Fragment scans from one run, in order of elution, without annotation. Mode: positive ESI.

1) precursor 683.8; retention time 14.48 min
206.0 4 | 238.4 3 | 251.0 2 | 269.0 3 | 280.8 2 | 284.4 5 | 289.9 3 | 307.6 3 | 341.8 5 | 354.7 19 | 357.3 1 | 358.5 28 | 363.1 1 | 364.9 3 | 366.7 4 | 380.9 20 | 381.6 24 | 418.6 5 | 428.7 100 | 446.4 2 | 531.2 5 | 547.0 2

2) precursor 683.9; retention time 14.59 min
222.6 1 | 224.7 2 | 238.8 2 | 265.2 1 | 284.4 6 | 294.8 4 | 309.2 1 | 325.2 5 | 354.8 8 | 358.4 34 | 365.5 8 | 372.3 2 | 380.2 2 | 381.4 19 | 399.1 1 | 428.7 100 | 443.1 2 | 446.2 2 | 498.8 2 | 528.9 1 | 638.5 1 | 648.7 1

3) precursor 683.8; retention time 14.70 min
224.8 8 | 247.4 4 | 261.5 5 | 269.2 2 | 284.7 4 | 292.3 4 | 307.8 4 | 323.4 2 | 338.3 2 | 340.7 3 | 342.0 2 | 354.8 32 | 356.2 3 | 358.4 67 | 365.0 8 | 366.0 6 | 369.0 3 | 377.0 4 | 381.5 41 | 428.8 100 | 488.3 6 | 562.7 5

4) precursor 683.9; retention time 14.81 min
224.9 2 | 238.6 8 | 247.8 3 | 261.3 1 | 296.9 3 | 325.1 3 | 337.0 1 | 342.7 3 | 354.6 10 | 356.9 2 | 358.4 43 | 365.4 7 | 381.5 43 | 382.2 1 | 391.6 4 | 397.9 4 | 418.4 4 | 428.7 100 | 441.4 6 | 489.0 2 | 652.0 3

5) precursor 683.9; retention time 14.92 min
224.5 2 | 263.7 3 | 268.8 5 | 284.6 2 | 291.9 2 | 298.8 3 | 307.7 2 | 309.2 3 | 324.9 4 | 339.2 3 | 342.5 2 | 354.9 18 | 358.5 43 | 369.7 2 | 380.4 6 | 381.3 39 | 394.1 2 | 428.8 100 | 441.7 2 | 446.7 2 | 547.5 2 | 650.9 2

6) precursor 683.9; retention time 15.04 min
238.3 8 | 266.7 2 | 268.9 6 | 283.0 3 | 298.0 2 | 309.3 2 | 325.3 2 | 327.1 1 | 342.4 5 | 354.8 11 | 358.5 50 | 364.4 3 | 365.4 5 | 381.5 44 | 382.7 4 | 414.8 2 | 418.4 2 | 421.6 2 | 428.8 100 | 439.5 2 | 444.9 4 | 618.3 1

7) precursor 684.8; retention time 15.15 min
284.6 3 | 291.8 2 | 299.1 3 | 307.5 2 | 325.0 2 | 339.4 2 | 342.5 3 | 354.2 2 | 354.9 17 | 357.9 4 | 358.6 35 | 359.6 5 | 365.4 3 | 366.2 2 | 381.4 26 | 382.7 6 | 398.5 2 | 427.5 2 | 428.2 3 | 428.8 100 | 429.7 35 | 489.9 2

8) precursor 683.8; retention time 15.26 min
249.6 1 | 284.7 3 | 291.2 1 | 298.2 2 | 341.0 1 | 342.1 2 | 354.9 17 | 358.0 5 | 358.6 37 | 381.4 35 | 414.7 1 | 428.2 3 | 428.8 100 | 441.2 3 | 503.0 2 | 547.5 2 | 554.9 2 | 651.1 1

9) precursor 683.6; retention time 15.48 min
284.0 2 | 308.8 3 | 316.2 3 | 321.5 5 | 325.3 7 | 339.2 3 | 354.8 13 | 358.5 50 | 365.4 5 | 381.4 25 | 428.7 100 | 486.1 5 | 547.9 2 | 563.5 3 | 619.7 8 | 624.8 3 | 634.6 2 | 637.9 2 | 647.6 2

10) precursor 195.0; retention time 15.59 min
88.6 11 | 97.9 4 | 129.6 3 | 132.8 7 | 134.9 2 | 137.9 100 | 138.8 15 | 177.1 1 | 178.8 2 | 194.8 11

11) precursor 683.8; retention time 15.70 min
263.3 3 | 284.4 3 | 291.4 4 | 294.3 1 | 297.6 2 | 307.4 8 | 309.1 2 | 322.0 1 | 323.7 1 | 334.9 2 | 354.9 12 | 358.5 31 | 364.0 3 | 365.5 3 | 381.4 35 | 382.4 2 | 395.5 2 | 399.6 2 | 428.8 100 | 587.6 2 | 634.8 17 | 666.4 2

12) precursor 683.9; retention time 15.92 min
206.7 2 | 247.9 1 | 269.0 6 | 289.3 3 | 307.8 8 | 321.2 3 | 354.8 11 | 356.6 2 | 358.0 9 | 358.6 43 | 365.0 2 | 365.7 2 | 369.1 2 | 372.5 6 | 381.4 57 | 398.2 2 | 414.2 2 | 428.7 100 | 479.1 3 | 489.1 2 | 569.2 4 | 648.6 3

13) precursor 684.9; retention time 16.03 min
221.1 2 | 224.8 4 | 238.1 2 | 294.7 3 | 307.6 6 | 309.0 2 | 354.8 8 | 357.6 3 | 358.5 48 | 359.5 11 | 362.6 2 | 365.3 12 | 374.4 2 | 381.3 49 | 382.4 9 | 415.0 5 | 428.8 100 | 429.8 24 | 441.6 7 | 561.9 3 | 638.8 2 | 648.8 2

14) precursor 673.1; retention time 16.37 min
206.8 15 | 252.8 4 | 256.0 1 | 270.4 2 | 282.7 99 | 300.5 5 | 329.0 7 | 344.9 2 | 358.0 7 | 358.8 100 | 376.6 16 | 466.7 2 | 469.1 2 | 566.8 9 | 597.0 6

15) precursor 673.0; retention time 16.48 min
206.7 16 | 253.2 3 | 282.7 61 | 299.2 3 | 312.8 2 | 328.8 18 | 358.8 100 | 376.7 9 | 542.7 2 | 566.8 2 | 576.8 2 | 597.3 5 | 615.1 1 | 628.9 1 | 673.0 2

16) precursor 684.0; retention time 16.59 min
181.7 2 | 247.8 2 | 284.7 4 | 298.6 2 | 307.5 4 | 309.2 3 | 321.7 1 | 325.0 8 | 342.2 6 | 354.8 5 | 358.5 62 | 363.7 2 | 365.2 11 | 381.3 54 | 382.3 3 | 392.7 4 | 399.0 2 | 428.7 100 | 436.2 2 | 441.4 5 | 442.6 2 | 444.9 11

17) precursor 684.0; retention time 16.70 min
222.8 3 | 238.8 2 | 268.6 2 | 284.5 5 | 298.5 3 | 307.6 17 | 323.4 2 | 324.9 9 | 354.8 14 | 358.6 44 | 365.2 6 | 370.8 4 | 381.4 30 | 398.8 5 | 400.9 2 | 428.7 100 | 445.1 2 | 446.2 6 | 488.8 3 | 526.7 4 | 538.3 7 | 684.1 9

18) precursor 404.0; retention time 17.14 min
118.8 5 | 120.9 2 | 132.7 22 | 134.9 19 | 136.9 1 | 148.9 2 | 150.0 4 | 150.8 55 | 153.0 2 | 188.9 1 | 190.7 100 | 208.9 3 | 231.4 2 | 252.9 3 | 255.1 5 | 284.9 2 | 312.7 2 | 323.7 2 | 327.3 3 | 341.1 7 | 359.0 5 | 375.1 2

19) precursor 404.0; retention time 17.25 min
118.7 1 | 120.8 4 | 132.8 19 | 133.8 1 | 134.9 24 | 148.9 4 | 150.8 60 | 152.9 1 | 190.1 5 | 190.7 100 | 192.6 1 | 208.9 7 | 252.9 3 | 260.8 1 | 298.8 2 | 340.9 12 | 386.6 1

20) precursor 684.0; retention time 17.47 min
247.7 1 | 265.7 3 | 266.8 6 | 269.0 2 | 312.3 1 | 324.9 1 | 342.6 2 | 354.9 17 | 358.3 38 | 364.4 5 | 365.4 2 | 373.0 8 | 381.5 31 | 382.2 4 | 414.6 1 | 428.0 1 | 428.8 100 | 444.4 1 | 511.2 12 | 523.1 3 | 524.5 2 | 591.0 2

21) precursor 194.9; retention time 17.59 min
88.9 14 | 106.5 6 | 129.7 13 | 132.7 27 | 137.9 100 | 138.9 8 | 176.1 2 | 194.9 17

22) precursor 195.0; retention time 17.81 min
88.8 6 | 129.6 5 | 132.8 7 | 137.9 100 | 164.6 14 | 165.8 2 | 176.9 13 | 184.7 1 | 195.0 9

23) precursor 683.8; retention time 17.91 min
238.7 4 | 294.7 4 | 298.3 11 | 320.9 8 | 325.0 6 | 348.9 2 | 354.9 16 | 356.5 1 | 358.5 35 | 365.3 11 | 381.4 36 | 428.7 100 | 437.2 5 | 547.7 2 | 587.8 2 | 665.1 5

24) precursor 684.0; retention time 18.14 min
224.6 3 | 284.4 4 | 291.9 2 | 309.2 4 | 321.6 6 | 324.7 5 | 325.6 5 | 339.1 2 | 342.3 9 | 354.9 15 | 356.4 2 | 358.6 57 | 365.7 15 | 372.4 2 | 381.5 68 | 382.9 5 | 388.2 5 | 390.6 4 | 428.7 100 | 441.4 3 | 562.9 3 | 661.5 2

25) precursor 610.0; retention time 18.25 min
238.6 11 | 268.8 1 | 284.7 8 | 286.5 4 | 298.6 30 | 307.7 37 | 308.4 3 | 309.3 13 | 319.9 5 | 321.6 3 | 322.6 5 | 338.6 7 | 354.7 100 | 356.7 20 | 370.7 3 | 414.9 14 | 472.3 7 | 474.1 4 | 488.7 4 | 541.7 7 | 576.8 12

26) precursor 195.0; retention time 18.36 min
88.7 4 | 129.5 5 | 132.9 6 | 137.9 100 | 138.8 6 | 152.2 18 | 162.8 4 | 195.2 25

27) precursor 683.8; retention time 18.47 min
238.3 6 | 268.9 3 | 291.8 3 | 340.6 6 | 343.5 3 | 358.5 26 | 365.2 11 | 367.5 4 | 380.6 11 | 381.5 36 | 395.9 6 | 400.8 11 | 421.8 6 | 428.8 100 | 467.6 4 | 478.4 5 | 479.5 7 | 552.0 5 | 625.1 5 | 665.1 5 | 665.8 6 | 684.1 14

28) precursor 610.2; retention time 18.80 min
238.2 10 | 268.8 5 | 284.7 15 | 290.5 13 | 291.7 8 | 293.9 3 | 298.5 20 | 307.6 3 | 321.6 9 | 324.0 5 | 325.2 5 | 354.9 100 | 370.9 9 | 372.6 17 | 395.3 9 | 414.7 11 | 549.6 26

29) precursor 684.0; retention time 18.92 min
238.7 10 | 284.7 6 | 307.5 4 | 341.8 2 | 342.5 3 | 354.8 14 | 358.5 49 | 365.1 13 | 381.4 37 | 386.0 6 | 398.0 8 | 412.5 4 | 428.7 100 | 446.4 8 | 449.1 1 | 499.3 16 | 650.6 8

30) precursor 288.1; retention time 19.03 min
87.8 8 | 117.0 59 | 118.0 4 | 130.9 28 | 132.0 2 | 172.8 100 | 173.9 8 | 174.8 4 | 218.0 2 | 258.9 1 | 288.1 34

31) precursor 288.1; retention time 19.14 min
87.8 7 | 114.9 2 | 117.0 52 | 117.9 4 | 130.9 23 | 172.8 100 | 173.9 4 | 174.9 4 | 184.0 2 | 218.0 1 | 288.1 40

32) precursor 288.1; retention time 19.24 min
87.9 6 | 117.0 58 | 131.0 30 | 132.8 2 | 172.8 100 | 174.8 4 | 218.1 2 | 288.0 36

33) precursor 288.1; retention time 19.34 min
87.9 8 | 115.0 3 | 117.0 63 | 118.0 1 | 130.9 29 | 172.8 100 | 173.7 2 | 174.9 3 | 184.1 1 | 217.8 3 | 288.1 41

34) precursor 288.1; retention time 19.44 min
87.8 7 | 90.9 2 | 114.8 2 | 116.9 58 | 117.9 4 | 131.0 26 | 132.0 2 | 172.1 2 | 172.8 100 | 173.9 4 | 174.9 5 | 211.0 1 | 218.1 2 | 288.1 30

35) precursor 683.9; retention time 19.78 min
201.6 2 | 284.6 6 | 307.7 4 | 321.8 4 | 325.3 4 | 342.4 5 | 355.0 4 | 358.3 26 | 358.9 10 | 363.4 4 | 365.2 8 | 380.3 4 | 381.5 41 | 382.5 3 | 393.2 1 | 398.5 9 | 428.1 6 | 428.8 100 | 566.9 4 | 580.9 4 | 626.4 2 | 683.6 5

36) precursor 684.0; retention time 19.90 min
238.5 8 | 284.3 11 | 284.9 1 | 289.6 2 | 298.6 4 | 325.1 2 | 342.5 12 | 354.9 20 | 358.6 36 | 361.0 2 | 363.4 2 | 364.6 5 | 365.4 11 | 381.3 57 | 399.8 2 | 428.8 100 | 437.1 8 | 547.5 7 | 557.4 4

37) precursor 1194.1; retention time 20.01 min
610.4 32 | 676.7 35 | 688.1 20 | 781.8 56 | 861.6 8 | 951.6 22 | 952.8 21 | 954.4 20 | 955.4 14 | 994.9 36 | 1032.4 26 | 1033.3 100 | 1034.2 74 | 1034.9 22 | 1112.6 78 | 1113.8 46 | 1115.4 80 | 1152.8 6 | 1153.7 28 | 1154.3 25 | 1176.2 5 | 1177.2 9

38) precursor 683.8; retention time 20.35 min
203.0 2 | 249.8 2 | 307.3 2 | 325.4 4 | 355.0 3 | 358.5 27 | 365.5 7 | 381.3 20 | 382.4 6 | 406.1 2 | 428.7 100 | 462.7 2 | 572.8 1 | 574.0 1 | 615.4 4 | 650.9 7 | 666.8 3

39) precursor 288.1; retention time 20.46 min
87.8 7 | 115.1 4 | 116.2 1 | 116.9 65 | 118.3 4 | 131.0 41 | 131.9 4 | 172.8 100 | 173.8 10 | 174.9 8 | 183.7 2 | 217.8 3 | 227.9 1 | 288.0 43

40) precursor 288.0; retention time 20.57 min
87.9 6 | 90.7 4 | 114.8 3 | 116.9 64 | 118.2 2 | 130.9 25 | 131.9 4 | 132.8 2 | 159.9 1 | 172.8 100 | 173.7 22 | 174.8 4 | 218.0 7 | 220.5 1 | 242.1 1 | 288.1 29

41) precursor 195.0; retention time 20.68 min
88.9 18 | 109.6 5 | 129.9 30 | 132.8 29 | 136.9 5 | 137.9 100 | 138.8 9 | 150.8 11 | 158.9 5 | 176.5 34 | 194.9 30

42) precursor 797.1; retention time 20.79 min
254.9 6 | 308.8 22 | 388.6 4 | 396.9 5 | 410.6 5 | 452.4 11 | 470.0 6 | 473.8 3 | 565.0 3 | 596.7 6 | 626.9 11 | 634.5 21 | 660.4 13 | 661.0 6 | 667.2 10 | 677.8 8 | 691.4 6 | 728.4 12 | 735.9 4 | 747.2 7 | 779.2 100 | 797.4 14

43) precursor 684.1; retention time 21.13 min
238.2 3 | 256.2 6 | 261.3 18 | 264.6 19 | 291.6 2 | 294.6 5 | 298.3 4 | 306.9 3 | 321.2 5 | 354.9 30 | 358.5 57 | 364.9 13 | 365.6 5 | 378.9 4 | 381.3 83 | 383.1 3 | 411.9 2 | 422.7 4 | 428.7 100 | 506.0 8 | 562.6 5 | 665.8 6

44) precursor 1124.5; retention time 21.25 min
523.3 2 | 607.1 3 | 609.0 1 | 769.3 2 | 779.1 8 | 879.3 4 | 881.2 2 | 937.2 3 | 942.3 1 | 948.3 6 | 963.0 8 | 981.3 4 | 992.3 12 | 1005.4 2 | 1018.4 3 | 1025.2 2 | 1052.5 7 | 1062.4 9 | 1080.3 100 | 1096.3 14 | 1106.3 13 | 1124.3 30

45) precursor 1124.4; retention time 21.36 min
607.2 5 | 753.1 2 | 779.1 8 | 835.3 3 | 847.3 2 | 850.5 2 | 879.1 3 | 937.3 4 | 948.5 3 | 953.2 2 | 979.2 5 | 981.3 5 | 992.3 6 | 1016.2 2 | 1025.1 12 | 1036.5 3 | 1052.6 2 | 1062.3 8 | 1080.3 100 | 1096.3 10 | 1106.3 8 | 1124.4 23

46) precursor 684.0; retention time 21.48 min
236.6 1 | 238.2 2 | 284.0 3 | 289.8 2 | 312.5 7 | 321.5 11 | 325.2 9 | 341.4 6 | 354.7 18 | 357.7 3 | 358.4 26 | 360.4 5 | 364.9 6 | 381.4 60 | 398.6 3 | 428.8 100 | 437.0 2 | 440.8 5

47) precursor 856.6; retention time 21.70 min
336.6 40 | 350.7 23 | 519.3 45 | 562.4 15 | 571.0 23 | 583.6 34 | 635.9 28 | 650.2 34 | 703.4 34 | 739.2 100 | 782.1 14 | 795.4 26 | 838.9 22

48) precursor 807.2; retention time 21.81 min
289.5 22 | 330.7 20 | 355.5 10 | 374.0 11 | 394.8 14 | 433.2 26 | 543.9 26 | 563.1 8 | 571.0 39 | 585.0 13 | 612.0 9 | 624.6 12 | 627.3 35 | 645.9 9 | 654.6 28 | 670.6 100 | 675.6 10 | 739.5 28 | 744.2 18 | 761.3 10 | 776.2 10 | 802.3 20

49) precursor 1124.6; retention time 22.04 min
561.2 3 | 752.0 3 | 752.9 3 | 779.0 7 | 831.1 3 | 879.0 2 | 879.9 7 | 932.4 3 | 979.4 6 | 981.3 3 | 992.1 5 | 997.7 3 | 1025.3 9 | 1034.3 2 | 1062.1 6 | 1065.4 3 | 1080.3 100 | 1081.6 4 | 1096.4 12 | 1106.4 10 | 1107.5 5 | 1124.3 67

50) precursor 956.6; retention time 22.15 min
345.0 15 | 461.9 27 | 480.8 10 | 546.9 9 | 548.8 11 | 556.4 36 | 591.7 22 | 616.0 17 | 677.4 9 | 679.1 18 | 683.3 21 | 707.1 13 | 749.8 26 | 752.4 25 | 780.1 21 | 798.9 20 | 807.2 19 | 827.0 46 | 830.3 26 | 840.3 45 | 888.2 19 | 956.7 100

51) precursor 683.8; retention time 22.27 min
247.7 5 | 260.9 3 | 272.5 5 | 281.0 4 | 284.5 4 | 294.8 7 | 305.6 4 | 307.9 5 | 309.4 5 | 321.6 5 | 342.4 14 | 354.7 20 | 358.5 28 | 365.0 9 | 381.5 63 | 382.5 12 | 395.6 5 | 428.7 100 | 547.7 9 | 590.7 5 | 604.0 24 | 647.3 4

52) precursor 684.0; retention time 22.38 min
261.5 2 | 274.7 2 | 284.8 2 | 285.8 4 | 292.7 3 | 342.4 9 | 354.9 14 | 358.4 34 | 381.3 44 | 382.9 6 | 428.8 100 | 446.4 5 | 458.5 2 | 608.2 1 | 616.4 9 | 656.1 4 | 665.4 1

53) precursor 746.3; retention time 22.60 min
210.8 5 | 227.1 20 | 264.8 2 | 271.1 7 | 315.1 1 | 358.9 36 | 397.0 2 | 402.9 5 | 446.9 2 | 503.0 7 | 508.7 5 | 616.6 3 | 618.3 2 | 641.2 4 | 685.1 12 | 714.4 2 | 729.1 100 | 744.7 2

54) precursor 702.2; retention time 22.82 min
227.0 22 | 270.5 8 | 308.6 3 | 315.0 2 | 358.8 15 | 360.8 2 | 403.0 2 | 440.7 1 | 447.0 1 | 491.2 2 | 526.2 2 | 553.1 3 | 565.5 2 | 596.7 1 | 685.0 100

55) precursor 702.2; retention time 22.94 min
227.0 23 | 270.6 3 | 308.7 4 | 315.0 4 | 352.4 3 | 358.8 11 | 402.7 6 | 412.3 1 | 446.6 6 | 459.0 13 | 597.0 6 | 638.2 2 | 641.2 9 | 684.2 4 | 685.0 100

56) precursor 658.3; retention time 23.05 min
220.9 1 | 227.0 31 | 264.9 3 | 270.8 3 | 308.9 2 | 359.0 11 | 402.8 5 | 414.9 9 | 490.8 2 | 535.1 1 | 568.1 2 | 597.0 3 | 641.0 100

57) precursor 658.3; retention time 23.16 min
225.3 1 | 227.0 34 | 264.5 3 | 270.7 7 | 315.0 1 | 358.7 14 | 402.2 3 | 414.8 5 | 597.1 2 | 600.2 3 | 613.0 3 | 641.0 100

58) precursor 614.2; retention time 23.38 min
182.1 1 | 227.1 49 | 264.8 1 | 282.7 4 | 297.9 1 | 358.8 17 | 371.1 1 | 376.6 1 | 402.9 6 | 415.1 2 | 416.4 1 | 446.9 6 | 509.0 5 | 535.1 2 | 553.2 2 | 556.6 1 | 597.0 100 | 614.4 2

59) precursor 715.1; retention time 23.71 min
206.8 23 | 252.8 36 | 282.7 61 | 284.9 4 | 296.4 3 | 324.0 3 | 324.8 79 | 329.0 74 | 354.5 5 | 357.7 3 | 358.7 95 | 394.3 8 | 400.9 100 | 418.9 17 | 450.2 13 | 489.3 13 | 510.1 6 | 567.0 17 | 597.0 5 | 603.7 12 | 639.0 7 | 643.2 10

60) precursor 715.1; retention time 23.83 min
206.9 19 | 252.9 20 | 282.7 55 | 294.9 3 | 299.1 3 | 312.7 1 | 324.8 33 | 328.9 22 | 358.7 33 | 400.6 100 | 418.8 11 | 442.4 1 | 510.5 3 | 556.2 2 | 572.2 3 | 634.6 2 | 638.9 4 | 643.0 11 | 687.7 2 | 697.4 7 | 714.7 5

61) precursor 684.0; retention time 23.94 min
238.5 5 | 247.9 12 | 307.6 15 | 324.8 2 | 326.9 2 | 342.9 10 | 354.9 42 | 358.4 39 | 365.4 9 | 380.7 12 | 381.5 53 | 386.6 4 | 411.4 3 | 427.9 2 | 428.7 100 | 469.7 4 | 546.9 4 | 547.8 7 | 562.9 3 | 647.0 2 | 683.6 9 | 684.4 7

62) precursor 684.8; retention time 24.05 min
238.3 1 | 248.0 2 | 263.6 2 | 285.0 2 | 298.5 4 | 300.9 1 | 307.3 2 | 310.6 2 | 321.5 3 | 325.2 4 | 342.5 2 | 354.8 9 | 358.6 21 | 359.4 3 | 365.2 7 | 366.3 4 | 380.2 3 | 381.4 28 | 382.5 10 | 428.7 100 | 429.8 3 | 685.0 3

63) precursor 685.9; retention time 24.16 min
233.6 11 | 284.6 6 | 307.5 24 | 355.1 26 | 356.3 19 | 357.6 24 | 358.7 7 | 359.7 31 | 360.5 57 | 380.9 11 | 381.5 29 | 382.5 51 | 383.5 47 | 397.5 5 | 399.3 6 | 428.8 59 | 429.8 61 | 430.8 100 | 446.8 8 | 490.5 7 | 564.9 7 | 609.0 9

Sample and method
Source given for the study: six distinct collections of cyanobacteria
Instrument: LCQ Classic
Preparation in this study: Cyanobacterial extracts fractionated into nine fractions by polarity; LC-MS/MS on an LCQ Classic.
Sample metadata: fraction: D
Data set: Molecular networking as a dereplication strategy-Figure 3
Repository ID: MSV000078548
